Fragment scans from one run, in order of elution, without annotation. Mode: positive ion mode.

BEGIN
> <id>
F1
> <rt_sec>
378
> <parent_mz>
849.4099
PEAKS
* 111.044:13%
* 129.054:7%
* 155.071:100%
* 173.081:72%
* 183.102:10%
* 217.108:67%
* 218.110:6%
* 227.129:10%
* 245.139:9%
* 261.133:7%
* 345.154:13%
* 389.181:42%
* 390.184:10%
* 417.211:11%
* 433.206:24%
* 605.278:8%
* 805.385:10%
* 849.410:83%
END

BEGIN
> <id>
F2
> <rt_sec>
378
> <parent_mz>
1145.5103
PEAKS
* 155.071:68%
* 173.082:31%
* 217.107:100%
* 219.077:64%
* 261.133:31%
* 281.114:19%
* 389.181:19%
* 391.149:13%
* 433.207:95%
* 434.208:23%
* 435.175:30%
* 607.247:17%
* 649.305:45%
* 650.308:16%
* 651.272:22%
* 865.405:23%
* 866.403:14%
* 1145.511:36%
END

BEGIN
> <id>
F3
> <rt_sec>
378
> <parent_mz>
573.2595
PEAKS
* 107.071:9%
* 111.044:31%
* 127.073:9%
* 155.070:100%
* 156.074:12%
* 173.081:64%
* 199.092:11%
* 208.101:14%
* 217.106:62%
* 218.109:10%
* 219.076:49%
* 240.105:10%
* 261.133:26%
* 348.146:9%
* 389.180:15%
* 433.206:16%
* 435.174:16%
* 571.273:44%
END

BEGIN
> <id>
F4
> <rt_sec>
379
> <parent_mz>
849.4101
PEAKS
* 111.044:14%
* 129.055:8%
* 155.071:100%
* 156.073:10%
* 173.082:73%
* 183.102:9%
* 217.108:70%
* 218.111:8%
* 227.128:14%
* 245.139:9%
* 261.134:10%
* 345.154:11%
* 389.180:39%
* 390.182:9%
* 417.211:9%
* 433.206:26%
* 805.382:9%
* 849.409:60%
END

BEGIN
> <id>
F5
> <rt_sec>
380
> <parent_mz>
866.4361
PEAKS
* 111.043:9%
* 155.071:63%
* 156.074:8%
* 173.081:45%
* 174.084:9%
* 217.108:59%
* 245.138:10%
* 389.180:38%
* 417.211:10%
* 433.206:26%
* 434.209:8%
* 444.181:21%
* 444.683:10%
* 805.382:9%
* 849.409:100%
* 850.414:47%
* 851.413:14%
* 866.432:14%
END

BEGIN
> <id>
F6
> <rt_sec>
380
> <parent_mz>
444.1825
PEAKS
* 111.044:15%
* 145.018:29%
* 155.070:100%
* 163.029:19%
* 173.080:16%
* 181.062:17%
* 236.081:12%
* 251.080:51%
* 252.083:13%
* 255.052:14%
* 273.065:74%
* 274.065:13%
* 275.082:14%
* 291.075:40%
* 345.121:16%
* 361.117:35%
* 422.167:23%
* 444.180:50%
END

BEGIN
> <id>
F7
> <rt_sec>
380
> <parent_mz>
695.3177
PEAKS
* 111.044:5%
* 155.070:41%
* 156.075:3%
* 173.081:12%
* 174.083:4%
* 217.106:6%
* 261.134:3%
* 389.177:4%
* 468.725:4%
* 490.245:3%
* 576.277:3%
* 684.327:7%
* 684.825:5%
* 685.322:3%
* 692.308:3%
* 692.815:3%
* 693.308:4%
* 695.316:100%
END

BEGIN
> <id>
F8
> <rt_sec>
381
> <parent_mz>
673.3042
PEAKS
* 111.045:11%
* 155.071:51%
* 156.077:5%
* 173.081:11%
* 208.102:6%
* 217.107:14%
* 251.077:4%
* 261.132:7%
* 316.151:7%
* 336.145:6%
* 433.205:5%
* 554.263:4%
* 640.291:4%
* 662.313:5%
* 662.810:11%
* 663.318:4%
* 671.288:42%
* 673.303:100%
END

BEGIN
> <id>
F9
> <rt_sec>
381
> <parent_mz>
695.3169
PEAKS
* 111.045:10%
* 155.071:42%
* 156.072:6%
* 173.081:15%
* 208.103:5%
* 217.108:12%
* 261.131:8%
* 316.151:4%
* 382.190:4%
* 389.177:4%
* 433.206:6%
* 490.743:4%
* 576.275:5%
* 576.777:5%
* 684.327:11%
* 684.829:9%
* 692.303:5%
* 695.316:100%
END

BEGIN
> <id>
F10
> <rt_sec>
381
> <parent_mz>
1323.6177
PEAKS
* 155.074:6%
* 173.081:3%
* 217.106:6%
* 219.107:3%
* 261.134:4%
* 307.182:2%
* 433.202:4%
* 435.209:2%
* 605.277:3%
* 695.330:3%
* 719.347:2%
* 1105.487:3%
* 1302.646:3%
* 1303.644:3%
* 1318.676:3%
* 1319.664:4%
* 1321.679:3%
* 1323.615:100%
END

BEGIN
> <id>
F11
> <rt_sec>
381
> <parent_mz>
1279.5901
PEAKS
* 155.068:7%
* 173.081:2%
* 193.091:2%
* 217.107:5%
* 262.140:2%
* 401.189:2%
* 433.199:4%
* 634.129:2%
* 836.042:2%
* 1081.510:2%
* 1103.474:3%
* 1104.488:2%
* 1241.420:2%
* 1258.622:3%
* 1259.606:3%
* 1275.629:2%
* 1276.661:3%
* 1279.592:100%
END

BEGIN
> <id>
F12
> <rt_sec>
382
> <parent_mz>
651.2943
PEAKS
* 111.043:11%
* 155.071:62%
* 156.073:8%
* 173.081:24%
* 208.102:8%
* 217.106:18%
* 230.113:6%
* 261.134:13%
* 273.068:7%
* 316.148:7%
* 389.177:7%
* 424.198:12%
* 446.206:8%
* 532.250:7%
* 640.296:9%
* 640.793:7%
* 649.305:12%
* 651.289:100%
END

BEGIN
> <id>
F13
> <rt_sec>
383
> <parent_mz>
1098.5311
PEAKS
* 155.071:48%
* 156.074:6%
* 173.081:20%
* 217.108:38%
* 389.181:16%
* 433.206:33%
* 434.210:8%
* 560.231:80%
* 560.732:35%
* 561.234:12%
* 605.280:9%
* 649.305:15%
* 650.309:6%
* 1037.480:9%
* 1081.505:100%
* 1082.507:49%
* 1083.510:21%
* 1098.532:25%
END

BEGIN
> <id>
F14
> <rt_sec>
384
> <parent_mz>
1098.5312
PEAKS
* 155.071:62%
* 173.081:21%
* 217.108:48%
* 389.181:19%
* 433.208:36%
* 434.211:8%
* 560.230:75%
* 560.731:42%
* 561.235:14%
* 605.280:10%
* 649.306:20%
* 650.310:8%
* 1037.478:11%
* 1081.505:100%
* 1082.508:54%
* 1083.510:21%
* 1084.508:7%
* 1098.532:28%
END

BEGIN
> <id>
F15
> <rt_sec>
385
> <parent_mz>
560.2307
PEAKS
* 111.044:12%
* 145.018:6%
* 155.071:100%
* 156.074:9%
* 163.029:7%
* 173.081:15%
* 217.108:10%
* 236.081:6%
* 251.081:40%
* 273.065:23%
* 291.075:13%
* 322.118:8%
* 361.117:28%
* 430.167:10%
* 489.165:11%
* 538.216:17%
* 538.719:8%
* 560.230:66%
END

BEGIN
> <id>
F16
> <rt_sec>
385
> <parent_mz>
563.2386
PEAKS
* 111.044:23%
* 145.017:8%
* 155.071:100%
* 156.074:10%
* 173.081:17%
* 208.102:7%
* 217.108:12%
* 251.081:36%
* 273.065:23%
* 291.076:14%
* 322.117:10%
* 361.117:23%
* 538.719:9%
* 560.230:31%
* 560.730:39%
* 561.233:11%
* 561.734:7%
* 563.237:49%
END

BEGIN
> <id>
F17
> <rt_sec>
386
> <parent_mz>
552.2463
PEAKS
* 111.045:16%
* 127.075:8%
* 155.070:100%
* 156.074:9%
* 173.082:26%
* 208.105:12%
* 217.107:22%
* 250.115:6%
* 257.082:8%
* 261.135:6%
* 345.142:9%
* 358.164:7%
* 358.663:8%
* 389.180:6%
* 433.204:9%
* 444.197:10%
* 466.707:8%
* 552.247:26%
END

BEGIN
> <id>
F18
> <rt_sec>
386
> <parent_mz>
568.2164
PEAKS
* 111.043:15%
* 155.071:100%
* 173.082:19%
* 178.999:8%
* 200.097:7%
* 261.132:8%
* 266.081:9%
* 267.052:11%
* 267.088:8%
* 271.026:19%
* 287.040:11%
* 289.038:29%
* 333.059:7%
* 374.127:8%
* 375.088:11%
* 377.091:50%
* 378.089:10%
* 568.217:7%
END

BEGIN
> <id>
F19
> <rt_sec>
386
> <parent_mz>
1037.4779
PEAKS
* 111.044:18%
* 155.070:75%
* 156.074:17%
* 173.085:61%
* 199.100:25%
* 217.107:100%
* 218.108:15%
* 261.132:28%
* 371.169:15%
* 389.179:62%
* 433.207:65%
* 434.211:22%
* 605.274:25%
* 649.310:21%
* 650.304:15%
* 777.346:15%
* 993.454:33%
* 1037.482:59%
END

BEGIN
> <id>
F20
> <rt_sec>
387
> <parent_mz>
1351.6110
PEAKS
* 143.069:1%
* 155.069:2%
* 173.080:1%
* 217.109:1%
* 389.192:1%
* 403.202:1%
* 433.207:2%
* 434.215:1%
* 435.207:1%
* 478.232:1%
* 621.293:1%
* 649.306:2%
* 666.259:2%
* 666.767:1%
* 674.754:1%
* 1082.498:1%
* 1103.465:1%
* 1351.612:100%
END

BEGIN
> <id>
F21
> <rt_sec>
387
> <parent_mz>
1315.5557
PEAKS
* 107.072:1%
* 155.070:1%
* 217.107:1%
* 219.077:3%
* 220.076:1%
* 241.092:1%
* 247.155:1%
* 260.159:1%
* 386.216:1%
* 433.210:2%
* 581.270:2%
* 605.276:2%
* 666.259:3%
* 666.765:1%
* 667.264:1%
* 667.774:1%
* 1295.568:2%
* 1315.557:100%
END

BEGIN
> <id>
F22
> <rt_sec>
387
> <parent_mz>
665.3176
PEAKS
* 111.044:36%
* 123.092:12%
* 143.069:11%
* 155.071:100%
* 156.075:10%
* 173.080:44%
* 174.083:7%
* 187.096:36%
* 199.099:8%
* 208.103:14%
* 217.108:43%
* 261.132:11%
* 316.153:9%
* 361.118:8%
* 389.180:17%
* 433.204:31%
* 477.232:7%
* 649.309:9%
END

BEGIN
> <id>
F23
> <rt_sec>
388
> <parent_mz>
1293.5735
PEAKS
* 155.070:72%
* 173.081:28%
* 175.087:15%
* 193.098:26%
* 217.107:86%
* 219.077:42%
* 259.109:58%
* 261.133:32%
* 323.111:22%
* 365.171:100%
* 366.172:20%
* 433.206:45%
* 475.211:19%
* 539.215:36%
* 581.267:40%
* 605.278:18%
* 649.305:16%
* 1293.576:99%
END

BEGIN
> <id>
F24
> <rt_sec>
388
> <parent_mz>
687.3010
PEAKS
* 111.044:8%
* 123.091:10%
* 149.072:10%
* 155.070:47%
* 156.074:7%
* 173.081:26%
* 187.094:6%
* 217.107:17%
* 218.113:6%
* 219.078:10%
* 255.130:7%
* 261.133:16%
* 297.138:7%
* 361.120:7%
* 362.119:7%
* 684.304:7%
* 684.799:7%
* 687.300:100%
END

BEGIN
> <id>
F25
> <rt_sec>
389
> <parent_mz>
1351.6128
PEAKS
* 80.949:6%
* 155.083:7%
* 173.083:10%
* 232.065:6%
* 371.173:6%
* 489.161:5%
* 519.260:6%
* 543.243:5%
* 561.246:5%
* 672.997:6%
* 684.787:7%
* 790.405:5%
* 910.073:6%
* 963.637:6%
* 1002.540:5%
* 1271.502:5%
* 1349.583:8%
* 1351.610:100%
END

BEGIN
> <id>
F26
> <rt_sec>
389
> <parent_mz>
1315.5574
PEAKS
* 193.100:13%
* 218.103:12%
* 222.077:11%
* 259.115:14%
* 389.190:15%
* 471.238:12%
* 513.212:14%
* 641.948:12%
* 642.311:12%
* 668.245:13%
* 709.829:12%
* 778.212:13%
* 813.313:12%
* 821.373:12%
* 831.357:13%
* 856.405:12%
* 872.051:12%
* 1315.546:100%
END

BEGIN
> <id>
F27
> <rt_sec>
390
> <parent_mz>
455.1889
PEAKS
* 100.078:2%
* 123.080:5%
* 132.072:2%
* 134.051:2%
* 183.086:3%
* 191.124:2%
* 211.192:3%
* 219.084:4%
* 220.085:2%
* 239.088:20%
* 269.138:3%
* 277.062:2%
* 282.162:2%
* 313.275:7%
* 314.285:2%
* 315.161:2%
* 393.176:2%
* 455.187:100%
END

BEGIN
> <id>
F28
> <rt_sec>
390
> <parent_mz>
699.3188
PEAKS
* 103.075:4%
* 155.069:7%
* 172.093:2%
* 217.107:4%
* 291.118:2%
* 297.133:2%
* 308.086:2%
* 328.837:2%
* 428.232:2%
* 430.155:2%
* 440.171:2%
* 453.120:2%
* 511.196:2%
* 571.237:2%
* 584.235:3%
* 696.337:3%
* 697.331:6%
* 699.317:100%
END

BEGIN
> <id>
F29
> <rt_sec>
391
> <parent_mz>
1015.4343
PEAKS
* 133.086:8%
* 155.072:9%
* 199.101:5%
* 219.076:6%
* 261.133:7%
* 389.174:6%
* 433.202:13%
* 434.216:8%
* 581.508:6%
* 615.259:6%
* 622.017:8%
* 622.063:5%
* 668.806:6%
* 756.661:6%
* 954.409:6%
* 954.845:5%
* 1013.919:7%
* 1015.437:100%
END

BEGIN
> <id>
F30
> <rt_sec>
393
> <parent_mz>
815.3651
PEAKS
* 103.078:13%
* 149.071:21%
* 155.070:40%
* 173.081:26%
* 217.109:29%
* 259.106:13%
* 261.134:14%
* 271.150:11%
* 297.133:12%
* 339.296:12%
* 361.118:13%
* 389.184:19%
* 698.329:14%
* 774.321:11%
* 777.809:15%
* 813.355:94%
* 813.858:58%
* 815.364:100%
END

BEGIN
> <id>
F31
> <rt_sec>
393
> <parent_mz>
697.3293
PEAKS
* 111.045:2%
* 123.090:1%
* 155.070:1%
* 173.077:1%
* 177.112:1%
* 185.079:1%
* 217.107:2%
* 251.076:1%
* 261.132:1%
* 327.139:1%
* 345.154:1%
* 349.191:1%
* 361.127:1%
* 393.177:1%
* 519.195:1%
* 694.331:1%
* 695.301:1%
* 697.330:100%
END

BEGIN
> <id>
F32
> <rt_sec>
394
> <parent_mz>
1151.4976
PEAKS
* 123.108:3%
* 173.082:4%
* 217.107:3%
* 339.286:3%
* 433.215:3%
* 477.239:3%
* 539.289:3%
* 589.258:3%
* 617.276:3%
* 634.325:3%
* 673.318:3%
* 726.704:3%
* 796.129:3%
* 909.301:3%
* 984.662:3%
* 1015.843:3%
* 1149.535:5%
* 1151.500:100%
END

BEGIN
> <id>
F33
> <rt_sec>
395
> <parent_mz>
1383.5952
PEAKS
* 155.070:2%
* 156.073:1%
* 219.075:1%
* 261.133:1%
* 391.152:1%
* 433.210:1%
* 649.297:1%
* 652.276:1%
* 695.302:1%
* 700.286:2%
* 700.794:1%
* 701.282:1%
* 1081.488:1%
* 1362.622:1%
* 1363.632:1%
* 1364.617:1%
* 1378.679:1%
* 1383.595:100%
END

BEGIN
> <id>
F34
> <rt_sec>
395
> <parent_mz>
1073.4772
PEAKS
* 155.066:1%
* 156.080:1%
* 247.090:1%
* 259.112:1%
* 339.289:1%
* 365.168:1%
* 433.213:1%
* 434.216:1%
* 522.360:1%
* 532.254:1%
* 605.285:1%
* 672.297:1%
* 861.616:1%
* 909.182:1%
* 1052.474:1%
* 1053.478:1%
* 1069.591:1%
* 1073.478:100%
END

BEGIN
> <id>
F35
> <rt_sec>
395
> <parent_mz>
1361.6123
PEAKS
* 155.072:100%
* 173.081:44%
* 217.109:96%
* 219.078:62%
* 261.134:29%
* 281.115:28%
* 389.182:30%
* 391.151:17%
* 433.207:84%
* 434.210:18%
* 435.178:45%
* 477.233:25%
* 607.251:19%
* 649.307:63%
* 651.276:24%
* 865.407:49%
* 866.407:17%
* 1361.612:45%
END

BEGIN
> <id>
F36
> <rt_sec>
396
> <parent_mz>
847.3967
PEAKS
* 155.072:44%
* 156.074:7%
* 173.081:25%
* 217.108:24%
* 261.132:6%
* 336.149:6%
* 358.162:6%
* 389.179:10%
* 433.206:16%
* 512.248:5%
* 620.305:5%
* 814.395:7%
* 836.405:20%
* 836.902:17%
* 837.404:7%
* 844.889:5%
* 845.398:9%
* 847.393:100%
END

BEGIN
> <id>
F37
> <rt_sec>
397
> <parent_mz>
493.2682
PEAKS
* 123.080:2%
* 149.070:2%
* 159.125:1%
* 172.092:1%
* 176.111:1%
* 180.991:1%
* 184.073:3%
* 283.232:1%
* 286.147:1%
* 316.153:1%
* 349.191:11%
* 350.191:4%
* 373.208:1%
* 393.180:100%
* 393.864:1%
* 394.182:29%
* 395.185:9%
* 493.269:57%
END

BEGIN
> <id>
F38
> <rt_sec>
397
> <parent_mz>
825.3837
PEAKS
* 111.045:10%
* 155.071:44%
* 156.072:7%
* 173.082:16%
* 199.096:6%
* 208.105:6%
* 217.109:18%
* 261.133:6%
* 336.147:5%
* 371.165:5%
* 433.209:6%
* 444.202:6%
* 598.791:6%
* 814.389:16%
* 814.889:11%
* 815.396:6%
* 815.895:7%
* 825.381:100%
END

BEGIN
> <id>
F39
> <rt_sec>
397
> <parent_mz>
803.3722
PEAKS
* 111.045:9%
* 155.072:39%
* 156.075:5%
* 173.082:13%
* 217.108:17%
* 261.134:7%
* 316.153:4%
* 336.149:4%
* 433.208:9%
* 468.226:5%
* 576.778:4%
* 598.785:4%
* 684.326:6%
* 792.378:12%
* 792.877:11%
* 793.385:6%
* 800.869:4%
* 803.370:100%
END

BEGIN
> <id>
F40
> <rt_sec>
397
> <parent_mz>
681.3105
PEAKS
* 111.043:32%
* 155.071:100%
* 156.076:16%
* 173.082:56%
* 174.088:11%
* 217.108:82%
* 218.114:11%
* 219.077:38%
* 261.134:26%
* 285.082:12%
* 317.149:11%
* 389.181:22%
* 390.188:11%
* 433.205:40%
* 435.176:14%
* 477.233:19%
* 478.231:15%
* 679.305:17%
END

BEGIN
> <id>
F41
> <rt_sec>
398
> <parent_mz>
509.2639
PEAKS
* 111.046:1%
* 124.086:1%
* 130.060:1%
* 145.019:2%
* 155.072:2%
* 156.106:1%
* 157.087:2%
* 173.098:1%
* 184.072:2%
* 331.128:2%
* 349.190:14%
* 350.194:4%
* 351.198:1%
* 367.201:1%
* 375.168:2%
* 393.180:35%
* 394.185:9%
* 509.264:100%
END

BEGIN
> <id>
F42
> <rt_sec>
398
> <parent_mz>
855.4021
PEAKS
* 111.045:2%
* 115.078:1%
* 149.071:1%
* 155.071:5%
* 187.095:3%
* 217.109:4%
* 259.104:1%
* 285.008:2%
* 286.011:1%
* 389.179:1%
* 433.209:1%
* 835.432:1%
* 852.447:2%
* 852.947:5%
* 853.377:3%
* 853.445:2%
* 853.872:5%
* 855.401:100%
END

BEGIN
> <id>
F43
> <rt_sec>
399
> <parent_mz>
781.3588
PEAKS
* 111.045:7%
* 155.072:46%
* 156.074:7%
* 173.083:13%
* 208.103:7%
* 217.110:18%
* 218.112:5%
* 261.133:4%
* 389.182:5%
* 433.209:10%
* 444.208:6%
* 560.234:5%
* 662.315:5%
* 770.364:6%
* 770.863:12%
* 771.869:5%
* 778.352:8%
* 781.357:100%
END

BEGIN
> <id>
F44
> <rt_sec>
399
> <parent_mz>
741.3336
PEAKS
* 111.045:5%
* 149.067:4%
* 155.072:33%
* 173.083:12%
* 187.097:4%
* 199.095:5%
* 217.108:8%
* 218.125:4%
* 316.150:4%
* 389.184:6%
* 390.186:4%
* 477.236:6%
* 737.325:5%
* 737.832:20%
* 738.326:20%
* 738.830:5%
* 739.327:7%
* 741.333:100%
END

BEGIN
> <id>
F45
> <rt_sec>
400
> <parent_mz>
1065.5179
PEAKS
* 111.045:12%
* 155.072:100%
* 156.075:9%
* 173.082:53%
* 217.109:74%
* 227.129:12%
* 245.140:7%
* 261.136:8%
* 345.157:12%
* 389.183:35%
* 417.215:10%
* 433.209:30%
* 434.212:8%
* 605.283:15%
* 633.315:10%
* 649.310:10%
* 1021.488:10%
* 1065.516:86%
END

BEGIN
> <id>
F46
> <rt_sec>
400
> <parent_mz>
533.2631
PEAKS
* 101.061:6%
* 111.045:33%
* 127.076:6%
* 129.056:7%
* 155.072:100%
* 156.075:11%
* 173.082:51%
* 200.108:14%
* 208.104:12%
* 217.109:31%
* 222.120:8%
* 227.131:7%
* 261.136:12%
* 308.156:9%
* 345.154:5%
* 389.184:13%
* 433.206:10%
* 531.271:5%
END

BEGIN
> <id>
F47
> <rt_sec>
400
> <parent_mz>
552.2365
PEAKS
* 101.063:15%
* 155.072:100%
* 173.082:13%
* 251.085:22%
* 267.000:23%
* 273.064:43%
* 285.011:22%
* 291.076:22%
* 322.113:16%
* 344.131:16%
* 345.123:18%
* 361.118:18%
* 362.125:13%
* 408.160:12%
* 422.170:13%
* 430.669:15%
* 530.223:21%
* 552.236:55%
END

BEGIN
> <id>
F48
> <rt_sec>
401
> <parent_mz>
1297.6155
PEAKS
* 155.073:99%
* 156.075:7%
* 173.083:25%
* 217.110:67%
* 218.113:7%
* 261.136:9%
* 389.184:20%
* 433.210:42%
* 434.214:9%
* 605.284:13%
* 649.311:22%
* 650.316:6%
* 821.384:7%
* 865.412:12%
* 866.415:6%
* 1253.588:8%
* 1254.594:5%
* 1297.616:100%
END

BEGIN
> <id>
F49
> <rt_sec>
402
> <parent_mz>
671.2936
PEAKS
* 111.046:9%
* 155.072:51%
* 156.074:6%
* 173.082:8%
* 217.109:7%
* 251.083:9%
* 273.067:7%
* 361.119:10%
* 433.208:4%
* 444.202:4%
* 489.169:4%
* 660.299:5%
* 660.802:7%
* 668.284:22%
* 668.786:27%
* 669.288:12%
* 669.790:6%
* 671.293:100%
END

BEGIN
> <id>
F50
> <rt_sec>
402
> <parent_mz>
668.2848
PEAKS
* 111.045:12%
* 155.072:100%
* 156.075:7%
* 173.083:17%
* 217.109:18%
* 251.082:20%
* 273.067:14%
* 291.078:7%
* 361.120:19%
* 430.172:8%
* 444.202:9%
* 489.169:8%
* 552.251:6%
* 646.272:10%
* 646.772:7%
* 660.300:15%
* 660.803:11%
* 668.284:83%
END

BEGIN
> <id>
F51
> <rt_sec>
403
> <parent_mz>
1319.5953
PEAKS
* 155.072:1%
* 173.083:1%
* 217.108:1%
* 433.210:1%
* 649.309:1%
* 668.284:4%
* 668.784:3%
* 669.285:2%
* 1297.608:1%
* 1298.610:1%
* 1299.610:1%
* 1300.612:1%
* 1319.595:100%
END

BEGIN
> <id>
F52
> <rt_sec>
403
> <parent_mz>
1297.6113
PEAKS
* 155.072:100%
* 156.075:7%
* 173.082:27%
* 199.097:5%
* 217.109:61%
* 218.112:6%
* 261.135:6%
* 389.182:22%
* 390.185:5%
* 433.209:42%
* 434.212:8%
* 605.282:11%
* 649.309:19%
* 650.312:7%
* 821.380:5%
* 865.408:10%
* 1253.583:7%
* 1297.611:57%
END

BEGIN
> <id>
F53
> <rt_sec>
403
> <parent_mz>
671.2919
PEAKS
* 111.045:9%
* 127.075:4%
* 155.071:42%
* 156.075:5%
* 173.083:8%
* 217.109:7%
* 251.082:6%
* 261.135:3%
* 273.065:5%
* 361.119:7%
* 430.167:3%
* 489.165:4%
* 660.802:5%
* 668.282:16%
* 668.783:17%
* 669.285:11%
* 669.788:3%
* 671.290:100%
END

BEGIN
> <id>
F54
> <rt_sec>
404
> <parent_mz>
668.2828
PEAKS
* 111.045:14%
* 155.072:100%
* 156.075:11%
* 173.084:20%
* 217.109:15%
* 251.081:11%
* 273.064:12%
* 291.078:10%
* 361.119:33%
* 430.171:8%
* 444.198:7%
* 466.204:7%
* 489.162:9%
* 646.273:12%
* 646.777:6%
* 660.298:9%
* 660.799:7%
* 668.282:61%
END

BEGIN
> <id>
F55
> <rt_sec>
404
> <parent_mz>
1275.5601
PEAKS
* 129.094:9%
* 155.071:9%
* 156.075:4%
* 173.080:6%
* 175.091:4%
* 217.108:14%
* 261.140:4%
* 309.129:4%
* 433.203:11%
* 434.206:10%
* 477.232:4%
* 641.338:6%
* 651.315:4%
* 693.312:5%
* 694.333:4%
* 865.404:4%
* 866.415:3%
* 1275.559:100%
END

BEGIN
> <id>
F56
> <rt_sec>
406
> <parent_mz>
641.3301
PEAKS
* 106.068:2%
* 111.045:2%
* 147.103:3%
* 173.081:2%
* 289.150:2%
* 319.115:3%
* 349.192:2%
* 350.191:2%
* 375.168:8%
* 497.250:22%
* 498.252:6%
* 523.236:3%
* 541.242:50%
* 541.310:2%
* 541.351:2%
* 542.244:16%
* 543.252:4%
* 641.329:100%
END

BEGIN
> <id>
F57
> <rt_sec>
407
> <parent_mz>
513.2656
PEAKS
* 103.073:14%
* 147.049:19%
* 172.101:26%
* 184.076:12%
* 186.111:14%
* 226.882:10%
* 254.095:12%
* 267.000:15%
* 267.997:22%
* 268.981:12%
* 285.009:19%
* 286.010:13%
* 303.014:12%
* 328.848:11%
* 402.221:10%
* 421.245:12%
* 451.250:12%
* 513.266:100%
END

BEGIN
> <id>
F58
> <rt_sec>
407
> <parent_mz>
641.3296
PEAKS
* 111.041:7%
* 117.095:4%
* 155.072:6%
* 173.078:9%
* 208.107:5%
* 319.116:6%
* 363.108:5%
* 367.141:4%
* 375.173:7%
* 407.192:9%
* 408.198:5%
* 497.253:41%
* 498.254:17%
* 523.229:8%
* 541.241:74%
* 542.246:21%
* 543.252:6%
* 641.330:100%
END

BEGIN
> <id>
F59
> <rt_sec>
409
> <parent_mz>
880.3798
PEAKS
* 103.082:9%
* 111.046:12%
* 155.070:26%
* 173.081:8%
* 185.081:10%
* 217.109:21%
* 219.079:8%
* 261.133:6%
* 401.178:10%
* 423.164:13%
* 433.207:7%
* 477.226:6%
* 649.307:6%
* 811.361:7%
* 851.356:6%
* 877.391:6%
* 877.877:17%
* 880.380:100%
END

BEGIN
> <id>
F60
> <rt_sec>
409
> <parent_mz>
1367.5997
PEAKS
* 101.075:3%
* 155.073:3%
* 175.086:3%
* 184.077:3%
* 261.077:4%
* 261.136:3%
* 316.105:3%
* 412.159:3%
* 424.664:3%
* 433.206:4%
* 493.259:7%
* 508.037:3%
* 625.568:3%
* 707.750:3%
* 885.265:3%
* 1347.630:3%
* 1364.613:3%
* 1367.599:100%
END

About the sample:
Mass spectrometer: maXis
Method: C18 reversed phase, positive mode, LC-MS/MS, maXis Impact
Run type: blank
Dataset: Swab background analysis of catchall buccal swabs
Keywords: Swab background
